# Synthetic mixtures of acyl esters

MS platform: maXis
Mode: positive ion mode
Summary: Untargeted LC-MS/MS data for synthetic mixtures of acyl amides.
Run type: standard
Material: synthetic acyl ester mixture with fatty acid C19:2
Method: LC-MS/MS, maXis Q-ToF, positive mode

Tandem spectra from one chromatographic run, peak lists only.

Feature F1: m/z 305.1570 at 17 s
151.0711: 3;
152.9434: 20;
167.0812: 1;
170.9553: 24;
188.9664: 19;
206.9770: 2;
212.2367: 10;
225.1111: 2;
230.9557: 1;
233.1524: 5;
234.1531: 1;
247.0960: 2;
248.9752: 1;
250.1811: 1;
263.1279: 1;
271.1275: 4;
288.2316: 1;
303.1425: 3;
303.1787: 3;
305.1574: 100

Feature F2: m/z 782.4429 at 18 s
173.0752: 13;
196.8639: 28;
198.8606: 24;
254.8235: 52;
256.8202: 100;
258.8184: 50;
260.8129: 16;
271.1266: 33;
312.7795: 14;
314.7800: 28;
316.7766: 23;
372.7367: 27;
374.7368: 21;
430.6979: 34;
432.6921: 31;
434.6855: 14;
488.6594: 11;
490.6537: 15;
495.2204: 17;
511.2184: 54;
512.2213: 22;
513.2145: 19;
548.6119: 12;
553.1815: 43;
554.1827: 14;
555.1829: 29;
569.1769: 39;
570.1796: 12;
571.1716: 30;
627.1306: 12;
629.1292: 21;
669.0984: 13;
671.1025: 18;
745.0533: 12;
747.0460: 10;
779.5087: 12

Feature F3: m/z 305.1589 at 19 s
145.0135: 1;
146.0068: 1;
146.9964: 1;
151.0727: 2;
152.9444: 38;
163.0254: 2;
165.0082: 2;
167.0842: 1;
170.9544: 40;
171.0325: 1;
173.9431: 1;
181.0364: 1;
183.0154: 1;
188.9659: 28;
189.0414: 3;
206.9755: 3;
207.0562: 2;
207.0908: 1;
212.2381: 4;
213.2424: 2;
217.0770: 1;
225.1106: 6;
226.0975: 1;
230.9595: 1;
233.1498: 5;
243.0902: 4;
244.0899: 1;
245.1025: 1;
248.9681: 1;
261.0993: 4;
263.1305: 3;
275.1204: 1;
301.1307: 1;
303.1441: 2;
305.1569: 100

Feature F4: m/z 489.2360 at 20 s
145.1004: 4;
147.1164: 3;
159.1157: 5;
185.1313: 2;
199.1467: 4;
213.1643: 8;
215.1786: 2;
227.1422: 2;
227.1788: 4;
241.1937: 3;
245.1545: 7;
247.1672: 3;
249.1554: 3;
254.2020: 2;
255.2107: 2;
261.0998: 3;
261.1854: 2;
263.1256: 3;
273.1850: 3;
277.0981: 3;
283.1218: 2;
301.1319: 4;
319.2422: 4;
337.2067: 3;
337.2510: 7;
355.2633: 100;
356.2672: 32;
357.2708: 5;
373.2735: 14;
374.2794: 4

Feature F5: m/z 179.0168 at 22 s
148.1095: 8;
157.0123: 7;
159.0062: 100;
162.1242: 7;
174.9846: 6

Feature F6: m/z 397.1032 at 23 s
185.0480: 4;
203.0583: 4;
221.0692: 3;
223.0657: 7;
227.1143: 2;
229.0705: 3;
241.0747: 43;
242.0757: 5;
242.9424: 4;
243.0934: 3;
257.0466: 4;
257.1243: 4;
259.0845: 97;
260.0859: 12;
261.0454: 4;
261.1066: 5;
275.1201: 4;
276.1254: 3;
277.0956: 100;
278.0985: 9;
281.0827: 2;
295.1037: 10;
303.0226: 2;
305.1014: 8;
317.0992: 3;
317.1358: 2;
319.0669: 8;
319.1146: 20;
320.1154: 3;
321.1651: 2;
321.2341: 3;
335.1491: 2;
337.1024: 6;
339.2382: 2

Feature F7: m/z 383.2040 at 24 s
152.9454: 2;
170.9545: 5;
188.9653: 4;
207.0865: 3;
225.0875: 5;
230.9605: 3;
243.0927: 9;
244.1052: 2;
245.0715: 3;
245.0999: 4;
249.1071: 3;
251.1260: 2;
261.1025: 18;
262.1074: 2;
263.1067: 6;
269.1375: 6;
303.1113: 6;
305.1007: 100;
306.1046: 11;
307.0999: 5;
321.1210: 6;
323.1115: 28;
324.1157: 4;
383.2026: 3

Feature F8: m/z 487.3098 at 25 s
145.1007: 3;
147.1156: 2;
159.1149: 5;
199.1469: 3;
213.1633: 6;
227.1448: 3;
227.1804: 3;
245.1546: 8;
247.1687: 3;
255.2124: 3;
259.1673: 3;
261.1037: 2;
261.1873: 4;
263.1230: 2;
273.1864: 4;
319.2427: 4;
337.2520: 5;
355.2639: 100;
356.2672: 27;
357.2691: 4;
373.2749: 11;
374.2787: 3

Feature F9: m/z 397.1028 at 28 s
159.0063: 5;
203.0603: 7;
211.0648: 6;
221.0721: 4;
223.0651: 12;
223.0956: 5;
229.0477: 5;
241.0740: 38;
241.9463: 4;
242.0812: 6;
242.9449: 6;
243.0899: 11;
257.0521: 7;
257.0995: 4;
259.0843: 100;
260.0654: 15;
261.1031: 7;
275.1199: 6;
277.0939: 99;
278.0971: 16;
293.0941: 5;
295.1080: 7;
299.0990: 7;
305.0994: 4;
317.1206: 5;
319.0638: 15;
319.1133: 37;
320.1227: 8;
321.1089: 5;
337.1097: 12;
338.1048: 5;
339.0986: 4;
363.2183: 4

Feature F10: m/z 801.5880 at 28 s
213.1627: 2;
319.2410: 2;
337.2531: 4;
355.2636: 100;
356.2676: 26;
357.2781: 15;
358.2799: 4;
373.2748: 45;
374.2761: 12;
375.2808: 2

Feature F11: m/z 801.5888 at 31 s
245.1529: 4;
337.2525: 5;
355.2633: 100;
356.2671: 28;
357.2775: 15;
358.2831: 2;
373.2741: 43;
374.2772: 14;
391.2826: 2

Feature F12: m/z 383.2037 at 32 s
150.9529: 4;
152.9473: 6;
157.0990: 4;
163.0728: 5;
165.0825: 4;
170.9558: 5;
173.0775: 5;
188.9666: 7;
207.0614: 4;
225.0797: 19;
226.1760: 4;
231.0886: 4;
237.1474: 4;
243.0891: 54;
244.0929: 8;
249.1080: 5;
251.1252: 5;
261.1011: 100;
262.1036: 11;
263.0966: 4;
265.1006: 4;
269.1370: 14;
270.1353: 6;
289.1070: 6;
305.0998: 5;
307.1142: 14;
309.1100: 8;
321.1086: 6;
381.2017: 4;
381.2580: 5;
383.2083: 12

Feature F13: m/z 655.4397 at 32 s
180.1737: 3;
208.1700: 6;
209.0791: 3;
211.1369: 3;
213.1658: 5;
226.1796: 60;
227.1815: 14;
229.1419: 6;
244.1946: 7;
245.1492: 9;
245.1895: 5;
247.1543: 8;
248.1584: 3;
249.1482: 12;
261.1815: 3;
266.1720: 4;
269.1375: 7;
283.1216: 3;
303.1101: 3;
337.1974: 5;
337.2502: 12;
349.2209: 3;
355.2106: 4;
355.2631: 100;
356.2647: 35;
357.2667: 3;
373.2750: 19;
374.2739: 7;
383.1985: 4;
409.2854: 4;
411.2302: 4;
411.2672: 5;
413.2595: 5;
431.2758: 22;
432.2776: 10;
605.3709: 3

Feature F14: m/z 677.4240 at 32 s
155.0678: 2;
251.1754: 2;
266.1734: 8;
267.1622: 3;
269.1352: 100;
270.1397: 15;
301.1315: 3;
355.2644: 6;
363.2137: 3;
365.2184: 3;
431.2770: 16;
432.2834: 3

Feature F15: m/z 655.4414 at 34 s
163.1469: 4;
180.1709: 3;
208.1701: 6;
211.1312: 4;
213.1583: 3;
226.1797: 100;
227.1796: 15;
229.1419: 7;
244.1898: 14;
245.1547: 7;
245.1900: 5;
247.1551: 6;
248.1620: 4;
249.1477: 7;
261.1032: 4;
263.1269: 6;
265.1381: 4;
269.1333: 4;
285.1056: 3;
318.1607: 3;
321.1226: 3;
337.1924: 4;
337.2526: 10;
338.2512: 4;
355.2628: 99;
356.2677: 29;
357.2733: 6;
373.2738: 17;
374.2769: 7;
383.2069: 5;
395.2452: 4;
411.2381: 6;
413.2682: 4;
431.2751: 30;
432.2733: 6;
449.2770: 4

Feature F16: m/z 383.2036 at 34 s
170.9528: 4;
171.0624: 5;
188.9644: 6;
213.0801: 4;
225.0800: 40;
231.0955: 8;
243.0901: 62;
248.9691: 5;
249.1063: 10;
261.1027: 100;
262.1058: 17;
269.1369: 20;
303.0938: 4;
305.0983: 5;
307.1170: 11;
309.1113: 6;
321.1018: 4;
383.2035: 6

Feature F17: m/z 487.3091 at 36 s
145.1006: 3;
147.1151: 2;
159.1167: 3;
161.1322: 3;
185.1323: 2;
199.1484: 5;
213.1630: 7;
227.1418: 3;
227.1803: 4;
241.1933: 3;
245.1537: 7;
247.1673: 4;
254.2023: 2;
259.1717: 2;
261.1008: 3;
261.1831: 3;
273.1854: 3;
319.2428: 3;
337.2530: 6;
338.2549: 3;
355.2632: 100;
356.2673: 30;
357.2698: 5;
373.2742: 11;
374.2773: 3

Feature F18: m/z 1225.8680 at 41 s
337.2496: 2;
355.2629: 55;
356.2664: 13;
357.2739: 2;
373.2739: 100;
374.2759: 24;
375.2800: 4;
391.2845: 6;
392.2859: 2;
781.5637: 2;
799.5753: 6;
800.5730: 3;
817.5838: 25;
818.5862: 12;
819.5836: 4

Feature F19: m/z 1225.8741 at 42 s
355.2638: 57;
356.2672: 18;
357.2696: 3;
373.2737: 100;
374.2756: 24;
375.2821: 3;
391.2844: 9;
781.5627: 2;
799.5718: 7;
800.5786: 3;
817.5848: 24;
818.5847: 11;
819.5875: 3

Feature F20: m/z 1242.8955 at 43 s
355.2632: 41;
356.2670: 13;
373.2728: 99;
374.2770: 32;
375.2808: 2;
391.2856: 11;
392.2896: 3;
426.3208: 100;
427.3240: 26;
428.3282: 3;
431.2762: 19;
432.2817: 4;
781.5627: 3;
799.5732: 8;
800.5773: 4;
817.5849: 45;
818.5868: 26;
819.5917: 6;
820.5957: 2;
834.6099: 4;
835.6229: 2;
839.5647: 7

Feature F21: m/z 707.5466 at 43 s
147.1170: 3;
153.1258: 4;
199.1470: 3;
213.1626: 4;
245.1526: 6;
245.2257: 3;
247.1664: 3;
249.1857: 2;
263.2375: 5;
281.2513: 3;
295.1547: 3;
297.1694: 4;
301.1379: 4;
313.0957: 3;
319.2415: 3;
337.2531: 7;
347.2173: 2;
355.2629: 100;
356.2660: 25;
357.2759: 4;
363.2107: 4;
365.1978: 5;
365.2285: 6;
367.2491: 3;
373.2727: 26;
374.2791: 9;
379.2545: 3;
383.2072: 11;
384.2051: 5;
385.1864: 2;
409.1830: 3;
431.2719: 4;
432.2723: 3;
445.2077: 4;
465.2496: 7;
483.2582: 3

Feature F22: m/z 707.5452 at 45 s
161.1334: 4;
173.1287: 3;
175.1112: 2;
175.1523: 3;
213.1689: 2;
223.1302: 2;
227.1438: 3;
239.1271: 2;
245.1566: 4;
245.2270: 2;
261.1849: 2;
263.2358: 5;
281.2546: 2;
297.1715: 4;
301.1317: 3;
319.2418: 4;
337.2509: 7;
338.2540: 4;
349.2352: 2;
351.1391: 2;
355.2625: 100;
356.2671: 23;
357.2729: 4;
363.2118: 3;
365.2017: 4;
367.2486: 3;
373.2756: 19;
374.2728: 5;
381.1979: 2;
381.2225: 3;
383.2010: 14;
431.2765: 5;
447.1942: 2;
465.2536: 5;
705.3713: 3

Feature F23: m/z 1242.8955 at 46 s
355.2634: 46;
356.2666: 10;
373.2730: 90;
374.2766: 25;
391.2835: 17;
392.2880: 4;
426.3217: 100;
427.3236: 26;
428.3253: 5;
431.2771: 16;
782.5632: 3;
799.5699: 8;
800.5730: 4;
817.5824: 48;
818.5843: 25;
819.5930: 7;
834.6062: 5;
835.6111: 3;
839.5610: 5

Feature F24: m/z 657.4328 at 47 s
248.1593: 8;
249.1460: 66;
250.1476: 11;
250.1801: 8;
283.1222: 4;
301.1262: 4;
337.2100: 4;
337.2470: 4;
340.2167: 4;
345.1588: 4;
355.2222: 10;
355.2646: 17;
356.2638: 5;
357.2711: 6;
359.2137: 4;
373.2297: 4;
381.1785: 5;
383.2052: 6;
415.2493: 4;
431.2745: 100;
432.2788: 34;
433.2754: 9;
449.2883: 5;
465.2551: 8;
605.3866: 8;
623.3965: 8

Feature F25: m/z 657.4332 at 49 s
249.1453: 42;
250.1465: 3;
250.1774: 7;
251.1256: 5;
265.1379: 5;
287.1385: 4;
301.1651: 3;
317.1288: 3;
333.1752: 2;
337.1907: 2;
337.2547: 4;
345.2002: 4;
355.2124: 8;
355.2676: 18;
356.2687: 9;
363.1941: 2;
373.2650: 4;
377.2343: 3;
383.2030: 5;
396.2463: 2;
431.2780: 100;
432.2784: 22;
433.2775: 4;
449.2829: 8;
605.3793: 5;
606.3701: 3;
623.3840: 3;
657.4252: 3

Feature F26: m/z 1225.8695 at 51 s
355.2628: 57;
356.2663: 14;
373.2733: 100;
374.2766: 27;
375.2821: 3;
391.2839: 6;
799.5706: 6;
800.5734: 3;
817.5815: 21;
818.5846: 11;
819.5869: 4

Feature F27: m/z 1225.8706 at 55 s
355.2632: 59;
356.2665: 13;
373.2738: 100;
374.2771: 24;
375.2794: 3;
391.2847: 7;
392.2888: 2;
781.5627: 3;
799.5725: 8;
800.5760: 3;
817.5820: 21;
818.5865: 11;
819.5881: 4

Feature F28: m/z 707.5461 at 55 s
147.1157: 3;
149.1298: 3;
151.1105: 2;
179.1437: 3;
245.1525: 3;
245.2240: 5;
247.1662: 3;
259.1757: 2;
263.2401: 6;
264.2436: 2;
281.2464: 4;
319.2375: 3;
337.2529: 7;
355.2632: 100;
356.2674: 29;
357.2699: 2;
373.2732: 35;
374.2780: 5;
383.2061: 8;
431.2783: 5;
432.2786: 3;
447.2367: 2

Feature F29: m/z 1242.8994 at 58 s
355.2628: 48;
356.2672: 12;
373.2740: 92;
374.2771: 26;
375.2811: 4;
391.2831: 14;
426.3213: 100;
427.3259: 24;
428.3260: 3;
431.2781: 24;
432.2824: 4;
799.5747: 8;
800.5731: 4;
817.5828: 52;
818.5871: 27;
819.5899: 8;
834.6115: 6;
835.6133: 3;
839.5632: 7;
840.5673: 3;
855.5358: 3

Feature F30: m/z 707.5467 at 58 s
147.1148: 2;
161.1312: 2;
213.1660: 3;
223.1326: 2;
241.1426: 3;
241.1946: 2;
245.1539: 3;
245.2248: 4;
259.1710: 2;
263.2370: 7;
337.2540: 5;
355.2637: 100;
356.2657: 25;
357.2692: 2;
373.2745: 21;
374.2779: 7;
383.2082: 7;
431.2760: 7

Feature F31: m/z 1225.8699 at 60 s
355.2632: 56;
356.2666: 14;
357.2712: 2;
373.2736: 100;
374.2770: 25;
375.2797: 4;
391.2837: 7;
781.5607: 2;
799.5731: 7;
800.5738: 4;
817.5817: 24;
818.5864: 13;
819.5912: 4

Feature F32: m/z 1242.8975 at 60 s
355.2635: 41;
356.2659: 12;
373.2737: 92;
374.2770: 23;
375.2790: 3;
391.2846: 10;
392.2833: 3;
426.3213: 100;
427.3245: 25;
428.3282: 4;
431.2779: 21;
432.2785: 4;
781.5576: 2;
799.5718: 9;
800.5735: 4;
817.5827: 44;
818.5858: 22;
819.5911: 5;
834.6061: 5;
835.6116: 3;
839.5640: 9;
840.5701: 3;
855.5257: 2

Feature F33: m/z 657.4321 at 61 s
203.1270: 3;
213.1661: 2;
249.1458: 45;
250.1538: 6;
355.2602: 9;
356.2649: 5;
373.2783: 2;
413.2515: 2;
431.2762: 100;
432.2799: 33;
433.2868: 5;
447.2362: 2;
449.2875: 5;
465.2474: 3;
605.3808: 6;
623.3923: 3

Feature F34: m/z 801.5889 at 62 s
245.1540: 2;
337.2536: 4;
355.2631: 100;
356.2671: 27;
357.2769: 14;
358.2803: 3;
373.2739: 47;
374.2774: 12;
391.2834: 2

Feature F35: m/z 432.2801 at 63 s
297.0961: 24;
299.0924: 19;
333.1496: 16;
335.1696: 38;
351.1623: 15;
353.1779: 56;
432.2802: 100

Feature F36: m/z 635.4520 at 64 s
153.0902: 6;
191.1409: 7;
203.1201: 7;
209.1527: 12;
223.1291: 8;
228.1966: 5;
245.1598: 5;
265.1194: 5;
283.1230: 8;
301.1307: 6;
307.1853: 6;
311.1426: 6;
311.1857: 10;
319.2391: 5;
321.2397: 8;
323.1846: 11;
325.1943: 12;
335.1815: 7;
337.2017: 9;
339.1800: 6;
339.2279: 6;
341.0925: 7;
345.1994: 5;
355.2157: 7;
355.2630: 100;
356.2665: 27;
357.1858: 5;
359.0966: 6;
363.2040: 6;
369.1739: 6;
373.2759: 30;
374.2720: 6;
383.2072: 6;
413.2670: 10;
431.2857: 11;
511.2757: 5

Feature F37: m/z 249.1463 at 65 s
153.8929: 25;
155.8878: 17;
159.0057: 19;
168.9142: 12;
168.9877: 12;
171.9000: 11;
172.1687: 77;
173.9019: 13;
187.0029: 12;
188.9243: 11;
209.0826: 24;
227.0980: 32;
231.0878: 35;
239.0975: 13;
245.1069: 100;
246.1046: 14

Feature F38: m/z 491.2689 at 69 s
241.1094: 5;
243.0890: 5;
245.1032: 6;
249.1428: 6;
259.1274: 4;
261.1192: 4;
265.1111: 18;
265.1762: 4;
266.1154: 7;
267.1175: 10;
267.1560: 17;
283.1218: 69;
284.1273: 12;
285.1538: 4;
301.1329: 100;
302.1352: 12;
306.1375: 4;
319.1928: 6;
337.2003: 11;
355.2196: 15;
356.2668: 6;
491.2724: 13

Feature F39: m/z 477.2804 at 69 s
211.1174: 5;
213.1200: 2;
229.1281: 11;
231.1238: 2;
247.1369: 7;
248.1381: 4;
249.1444: 100;
250.1472: 18;
251.1367: 5;
267.1448: 15;
268.1470: 3;
269.1348: 7;
285.1550: 67;
286.1579: 17;
287.1492: 16;
301.1303: 3;
305.1372: 3;
321.2273: 7;
322.2265: 2;
323.1443: 10;
339.2359: 8;
340.2418: 3;
357.2451: 2;
383.2414: 3;
401.2438: 3;
403.2372: 2;
419.2426: 2;
420.2447: 2;
421.2496: 9;
439.2620: 5;
449.2892: 2;
459.2716: 6;
460.2737: 3;
475.2913: 20;
477.2798: 34

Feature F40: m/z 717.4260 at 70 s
265.1093: 10;
283.1218: 23;
284.1232: 5;
291.2325: 4;
301.1318: 71;
302.1357: 6;
303.1348: 4;
305.2089: 2;
307.2230: 2;
321.2409: 4;
322.2473: 3;
355.2587: 3;
357.2779: 3;
363.2128: 7;
365.1955: 3;
381.1748: 4;
381.2158: 2;
383.2058: 3;
413.2646: 3;
491.2683: 100;
492.2728: 32;
493.2717: 7;
607.3892: 3;
625.3973: 3
